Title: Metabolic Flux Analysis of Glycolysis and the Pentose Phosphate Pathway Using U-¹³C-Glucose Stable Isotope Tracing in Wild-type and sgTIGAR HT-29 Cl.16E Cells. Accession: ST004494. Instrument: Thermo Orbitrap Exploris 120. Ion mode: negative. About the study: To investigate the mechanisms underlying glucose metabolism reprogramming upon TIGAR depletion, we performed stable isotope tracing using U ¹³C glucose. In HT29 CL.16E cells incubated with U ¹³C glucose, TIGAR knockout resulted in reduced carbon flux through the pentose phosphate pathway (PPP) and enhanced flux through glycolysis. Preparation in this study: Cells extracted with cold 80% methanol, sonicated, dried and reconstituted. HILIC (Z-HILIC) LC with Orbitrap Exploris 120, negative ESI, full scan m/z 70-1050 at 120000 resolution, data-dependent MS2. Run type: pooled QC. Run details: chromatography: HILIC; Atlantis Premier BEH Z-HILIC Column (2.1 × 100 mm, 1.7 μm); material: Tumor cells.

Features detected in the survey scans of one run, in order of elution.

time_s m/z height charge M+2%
588 90.010 2.9e4 - -
588 82.028 2.8e4 - -
588 92.025 2.5e4 - -
588 121.029 2.3e4 - -
589 121.035 4.9e4 - -
590 80.002 1.5e5 - -
590 84.991 1.5e5 - -
590 96.020 1.5e5 - -
590 104.013 8.1e4 - -
590 119.024 6.4e4 - -
590 109.016 6.3e4 - -
590 112.015 4.9e4 - -
590 82.028 2.8e4 - -
590 144.032 7.4e4 - -
590 90.010 2.7e4 - -
590 94.024 2.1e4 - -
591 96.020 1.4e5 - -
591 79.018 3.5e4 - -
591 92.025 2.1e4 - -
592 123.019 3.1e4 - -
592 144.032 6.6e4 - -
592 107.024 2.5e4 - -
594 84.991 1.5e5 - -
594 79.018 3.8e4 - -
594 121.029 2.2e4 - -
594 104.013 7.6e4 - -
594 109.016 5.6e4 - -
594 92.025 2.3e4 1 -
594 121.035 5.0e4 - -
594 112.015 5.0e4 - -
594 123.019 3.4e4 - -
594 106.028 3.0e4 - -
594 90.010 2.7e4 - -
595 82.028 2.8e4 - -
596 84.991 1.5e5 - -
596 144.032 7.3e4 - -
596 134.011 3.7e4 - -
596 94.024 2.4e4 - -
597 79.018 3.4e4 - -
597 123.019 2.9e4 - -
597 104.013 6.7e4 - -
597 92.025 2.5e4 - -
599 84.991 1.4e5 - -
599 104.013 7.4e4 - -
599 144.032 6.8e4 - -
